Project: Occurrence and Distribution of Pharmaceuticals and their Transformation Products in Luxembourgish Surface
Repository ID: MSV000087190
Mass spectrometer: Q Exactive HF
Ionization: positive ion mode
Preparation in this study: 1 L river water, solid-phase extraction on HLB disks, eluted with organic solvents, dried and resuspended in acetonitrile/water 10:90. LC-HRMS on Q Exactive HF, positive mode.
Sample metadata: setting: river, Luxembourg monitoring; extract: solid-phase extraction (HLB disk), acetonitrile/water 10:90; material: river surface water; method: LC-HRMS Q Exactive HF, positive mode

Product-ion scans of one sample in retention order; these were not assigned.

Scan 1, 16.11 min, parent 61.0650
INTENSE	61.0650
MODERATE	61.0399	61.0109
FAINT	61.0872

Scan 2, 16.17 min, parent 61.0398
INTENSE	61.0650
MODERATE	61.0399	61.0109

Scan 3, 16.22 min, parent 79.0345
INTENSE	63.9979	61.0108
MODERATE	62.0187
FAINT	62.9901

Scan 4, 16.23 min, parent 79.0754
INTENSE	63.9979	61.0108
MODERATE	62.0186
FAINT	62.9901

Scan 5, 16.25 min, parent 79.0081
INTENSE	63.9979	61.0108
MODERATE	62.0187
FAINT	62.9901

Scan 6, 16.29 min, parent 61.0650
INTENSE	61.0650
MODERATE	61.0399	61.0109

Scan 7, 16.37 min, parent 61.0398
INTENSE	61.0650
MODERATE	61.0399	61.0109

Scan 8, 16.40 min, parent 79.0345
INTENSE	63.9979	61.0108
MODERATE	62.0187
FAINT	62.9901

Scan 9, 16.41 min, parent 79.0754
INTENSE	63.9978	61.0108
MODERATE	62.0186
FAINT	62.9901

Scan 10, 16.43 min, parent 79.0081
INTENSE	63.9979	61.0108
MODERATE	62.0186
FAINT	62.9901

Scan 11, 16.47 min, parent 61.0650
INTENSE	61.0650
MODERATE	61.0399	61.0109

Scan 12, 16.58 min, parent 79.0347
INTENSE	63.9979	61.0108
MODERATE	62.0187
FAINT	62.9901

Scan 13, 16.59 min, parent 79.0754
INTENSE	63.9979	61.0108
MODERATE	62.0186
FAINT	62.9901

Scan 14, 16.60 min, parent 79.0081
INTENSE	63.9979	61.0108
MODERATE	62.0187
FAINT	62.9901

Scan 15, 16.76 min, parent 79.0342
INTENSE	63.9979	61.0108
MODERATE	62.0187
FAINT	62.9901

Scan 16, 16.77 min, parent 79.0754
INTENSE	63.9979	61.0108
MODERATE	62.0187
FAINT	62.9901

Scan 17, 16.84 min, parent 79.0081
INTENSE	63.9979	61.0108
MODERATE	62.0186
FAINT	62.9901

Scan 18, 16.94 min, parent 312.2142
INTENSE	250.1780
MODERATE	282.2041	253.2358
FAINT	252.2326

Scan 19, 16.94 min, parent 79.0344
INTENSE	63.9979	61.0108
MODERATE	62.0187
FAINT	62.9901

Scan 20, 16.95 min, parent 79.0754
INTENSE	63.9979	61.0108
MODERATE	62.0187
FAINT	62.9901

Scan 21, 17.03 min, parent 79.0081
INTENSE	63.9979	61.0108
MODERATE	62.0187
FAINT	62.9901

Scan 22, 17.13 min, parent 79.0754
INTENSE	63.9979	61.0108
MODERATE	62.0186
FAINT	62.9901

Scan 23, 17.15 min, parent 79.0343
INTENSE	63.9979	61.0108
MODERATE	62.0186
FAINT	62.9901

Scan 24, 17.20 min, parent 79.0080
INTENSE	63.9979	61.0108
MODERATE	62.0187
FAINT	62.9901

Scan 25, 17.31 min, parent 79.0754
INTENSE	63.9979	61.0108
MODERATE	62.0186
FAINT	62.9901

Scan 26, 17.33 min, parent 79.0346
INTENSE	63.9979	61.0108
MODERATE	62.0187
FAINT	62.9901

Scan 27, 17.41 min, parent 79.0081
INTENSE	63.9979	61.0108
MODERATE	62.0187
FAINT	62.9901

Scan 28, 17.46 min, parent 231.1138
INTENSE	175.0576	174.0543
MODERATE	175.0512	161.0962	185.1326
FAINT	213.1641	175.1118	133.1013	213.1272	157.1015	171.1169	189.1275	173.1328	161.1326

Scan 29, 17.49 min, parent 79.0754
INTENSE	63.9979	61.0108
MODERATE	62.0187
FAINT	62.9901

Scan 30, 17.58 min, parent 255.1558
INTENSE	255.1566
MODERATE	237.1275	209.1330	195.1167	237.1638	213.1277	237.0660	209.1172	199.1483	227.1434	225.0432	241.0376	185.1327	98.9843

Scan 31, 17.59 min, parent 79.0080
INTENSE	63.9979	61.0108
MODERATE	62.0187
FAINT	62.9901

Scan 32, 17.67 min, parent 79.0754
INTENSE	63.9979	61.0108
MODERATE	62.0187
FAINT	62.9901

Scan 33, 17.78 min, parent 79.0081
INTENSE	63.9979	61.0108
MODERATE	62.0187
FAINT	62.9901

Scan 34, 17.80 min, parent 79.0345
INTENSE	63.9979	61.0108
MODERATE	62.0187
FAINT	62.9901

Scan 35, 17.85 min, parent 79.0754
INTENSE	63.9979	61.0108
MODERATE	62.0186
FAINT	62.9901

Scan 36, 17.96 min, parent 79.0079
INTENSE	63.9979	61.0108
MODERATE	62.0187
FAINT	62.9901

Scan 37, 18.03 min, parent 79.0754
INTENSE	63.9979	61.0108
MODERATE	62.0186
FAINT	62.9901

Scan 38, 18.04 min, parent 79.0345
INTENSE	63.9979	61.0108
MODERATE	62.0187
FAINT	62.9901

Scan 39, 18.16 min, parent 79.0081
INTENSE	63.9979	61.0108
MODERATE	62.0186
FAINT	62.9901

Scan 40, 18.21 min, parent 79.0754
INTENSE	63.9978	61.0108
MODERATE	62.0186
FAINT	62.9901

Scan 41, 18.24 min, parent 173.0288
INTENSE	159.0133
MODERATE	173.0291	144.9977	130.9820	156.9978	131.0857
FAINT	116.9663	155.0705	145.1013	111.0442	101.0598	129.0547	83.0492	141.0024

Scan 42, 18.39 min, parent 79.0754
INTENSE	63.9979	61.0109
MODERATE	62.0187
FAINT	62.9901

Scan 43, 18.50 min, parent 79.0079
INTENSE	63.9979	61.0108
MODERATE	62.0186
FAINT	62.9901

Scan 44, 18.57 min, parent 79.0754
INTENSE	63.9979	61.0108
MODERATE	62.0186
FAINT	62.9901

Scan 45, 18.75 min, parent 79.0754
INTENSE	63.9979	61.0108
MODERATE	62.0187
FAINT	62.9901

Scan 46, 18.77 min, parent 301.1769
INTENSE	301.1782
MODERATE	255.2113	283.2059	95.0858	199.1485	283.1697	121.1014	109.1013
FAINT	159.1172	62.9820	241.1590	173.1329	133.1015	255.1748

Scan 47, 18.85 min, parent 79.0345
INTENSE	63.9979	61.0109
MODERATE	62.0187
FAINT	62.9901

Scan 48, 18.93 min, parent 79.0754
INTENSE	63.9979	61.0108
MODERATE	62.0186
FAINT	62.9901

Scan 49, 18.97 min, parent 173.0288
INTENSE	159.0134
MODERATE	173.0292	144.9977	130.9821	156.9979	116.9663
FAINT	131.0857	111.0442	145.1015	155.0705	101.0599	154.9820	129.0549	158.1095

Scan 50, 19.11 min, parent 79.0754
INTENSE	63.9979	61.0109
MODERATE	62.0187
FAINT	62.9901

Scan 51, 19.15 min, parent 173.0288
INTENSE	159.0134
MODERATE	173.0291	144.9977	130.9821	156.9978
FAINT	116.9663	155.0705	131.0858	111.0443	145.1015	101.0601	141.0027	154.9822	129.0549

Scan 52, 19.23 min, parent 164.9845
INTENSE	119.0191	133.0347
MODERATE	137.0297	101.0085	105.0035	151.0454	104.9635	86.9929
FAINT	68.9824	119.0857	109.1014	147.0808	95.0493	95.0856

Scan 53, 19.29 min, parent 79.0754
INTENSE	63.9979	61.0108
MODERATE	62.0187
FAINT	62.9901

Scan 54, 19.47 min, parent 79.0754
INTENSE	63.9979	61.0109
MODERATE	62.0187
FAINT	62.9901

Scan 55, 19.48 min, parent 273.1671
INTENSE	273.1678	255.1747
FAINT	227.1798	255.2099	90.9770	159.1174	147.1170	173.1334	199.1487	109.1016	157.1017	213.1647	95.0860	133.1016

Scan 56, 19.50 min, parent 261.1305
INTENSE	261.1311
FAINT	201.1642	215.1799	95.0857	119.0857	159.1173	173.1329	147.1174	187.1486	243.1750	121.1014	145.1016	161.1326	243.2117

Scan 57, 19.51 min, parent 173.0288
INTENSE	159.0134
MODERATE	173.0291	144.9978	130.9820	156.9978
FAINT	116.9663	155.0706	111.0442	131.0858	145.1014	154.9823	141.0028	129.0548

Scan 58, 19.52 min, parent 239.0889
INTENSE	239.0894
MODERATE	197.1328	183.1171
FAINT	81.0700	197.0963	169.9467	106.0090	131.1463

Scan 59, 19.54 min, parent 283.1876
INTENSE	283.1884
MODERATE	265.1952	251.1816	223.0760	81.0701	109.1015	89.0599	265.1592
FAINT	95.0858	83.0858	157.1024	227.1437	85.0648	195.0810

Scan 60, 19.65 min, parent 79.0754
INTENSE	63.9979	61.0108
MODERATE	62.0187
FAINT	62.9901

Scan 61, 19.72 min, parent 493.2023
INTENSE	413.3245	357.1474
MODERATE	425.2155	89.0599	365.1936	90.9767	475.2818	142.9388
FAINT	146.9899	313.8828	281.8846	81.0700	489.8441	295.1848

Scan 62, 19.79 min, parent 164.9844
INTENSE	119.0192	137.0297	133.0348
MODERATE	101.0086	105.0036	151.0455	104.9636	86.9928
FAINT	123.0142	147.0809	95.0859	122.9743	95.0494	119.0858

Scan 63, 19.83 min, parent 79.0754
INTENSE	63.9979	61.0109
MODERATE	62.0187
FAINT	62.9901

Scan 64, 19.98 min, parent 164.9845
INTENSE	119.0192	133.0348
MODERATE	137.0297	101.0085	105.0035	151.0452	104.9635
FAINT	86.9929	68.9822	137.0964	109.1011	123.0142	91.0240	95.0858

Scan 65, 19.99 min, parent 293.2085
INTENSE	293.2088
MODERATE	275.1641	121.1012
FAINT	123.0242	109.1016	97.1314	141.9592	114.8850	216.8831

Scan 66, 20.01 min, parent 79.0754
INTENSE	63.9979	61.0109
MODERATE	62.0187
FAINT	62.9901

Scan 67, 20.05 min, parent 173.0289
INTENSE	159.0134
MODERATE	173.0292	144.9978	130.9821	156.9978	116.9664
FAINT	131.0857	111.0443	155.0705	141.0025	145.1009	154.9823

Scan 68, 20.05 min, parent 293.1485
INTENSE	293.1493
FAINT	275.1649	81.0702	109.1017	95.0858	119.0860	83.0857	151.1120	224.9337	135.1174	135.9632	69.9559	149.1335

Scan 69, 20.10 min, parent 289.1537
INTENSE	120.9663
MODERATE	62.9820	90.9769	205.0603	135.1169
FAINT	95.0859	109.1015	271.2421	81.0703	123.1171	149.1327	121.1016	271.2065	175.1479

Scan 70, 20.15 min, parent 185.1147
INTENSE	185.1153
MODERATE	129.0183	139.0425	157.1018
FAINT	103.1100	170.1093	149.9857	166.9887	57.9137	132.0960

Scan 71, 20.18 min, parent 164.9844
INTENSE	119.0191	137.0298	133.0348
MODERATE	101.0085	105.0034	151.0454
FAINT	86.9930	104.9637	123.0140	119.0858	150.9692	91.0243	109.1014	95.0493

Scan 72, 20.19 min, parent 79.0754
INTENSE	63.9979	61.0108
MODERATE	62.0187
FAINT	62.9901

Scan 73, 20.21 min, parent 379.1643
INTENSE	379.1653
MODERATE	343.2225
FAINT	80.9480	106.9508	142.9387	227.0425	57.0358	62.9821	337.2267	113.0361	87.9926	83.0803

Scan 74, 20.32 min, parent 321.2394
INTENSE	321.2404
MODERATE	95.0857	109.1014	83.0857	97.1013	81.0701	279.1840
FAINT	69.0700	121.1013	123.1166	202.9786	125.1328	268.7334	94.0581

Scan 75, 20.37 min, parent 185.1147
INTENSE	185.1152
MODERATE	139.0423	157.1014	75.9493	87.1235

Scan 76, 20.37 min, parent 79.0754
INTENSE	63.9979	61.0108
MODERATE	62.0186
FAINT	62.9901

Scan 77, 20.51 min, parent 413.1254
INTENSE	413.1260
MODERATE	301.1413	189.0165
FAINT	171.0052	62.9818	345.2372	393.0807	63.9656	242.0734	355.2815	376.8409	253.9623

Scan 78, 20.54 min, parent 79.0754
INTENSE	63.9979	61.0108
MODERATE	62.0187
FAINT	62.9901

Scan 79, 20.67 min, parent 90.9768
INTENSE	65.0388
MODERATE	75.0421	80.0364	69.0166

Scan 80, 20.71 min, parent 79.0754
INTENSE	63.9979	61.0109
MODERATE	62.0187
FAINT	62.9901

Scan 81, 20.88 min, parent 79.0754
INTENSE	63.9979	61.0109
MODERATE	62.0187
FAINT	62.9901

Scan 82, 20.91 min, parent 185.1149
INTENSE	185.1152
MODERATE	139.0423	129.0184	89.0631	77.9774	52.9069	70.0977
FAINT	76.0773

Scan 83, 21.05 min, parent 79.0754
INTENSE	63.9979	61.0108
MODERATE	62.0187
FAINT	62.9901

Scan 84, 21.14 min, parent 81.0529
INTENSE	81.0530
MODERATE	65.9937	63.0067
FAINT	64.0145	79.0544	54.0422	53.0388	64.9859

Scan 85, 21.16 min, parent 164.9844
INTENSE	119.0192
MODERATE	133.0348	137.0298	101.0085	105.0035	151.0455	86.9929
FAINT	104.9637	123.0142	68.9823	123.0807	81.0848	122.9741	137.0965

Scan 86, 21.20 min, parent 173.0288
INTENSE	159.0134
MODERATE	173.0292	144.9978	130.9822
FAINT	156.9977	116.9664	155.0707	111.0444	141.0029	101.0598	131.0859

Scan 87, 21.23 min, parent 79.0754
INTENSE	63.9979	61.0108
MODERATE	62.0187
FAINT	62.9901

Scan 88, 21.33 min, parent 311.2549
INTENSE	311.2558
MODERATE	142.9388
FAINT	57.0703	83.0855	273.7909	213.0916	96.0682	68.9351	66.8807

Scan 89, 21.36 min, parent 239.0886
INTENSE	239.0892
MODERATE	89.0598	90.9766
FAINT	133.0863	91.8594	160.8453	62.9823

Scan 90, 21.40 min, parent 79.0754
INTENSE	63.9979	61.0108
MODERATE	62.0186
FAINT	62.9901

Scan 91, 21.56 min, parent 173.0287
INTENSE	159.0133
MODERATE	173.0289	144.9976	130.9820	156.9977
FAINT	116.9662	155.0705	111.0440	80.9452	154.9821	171.0134	129.0546
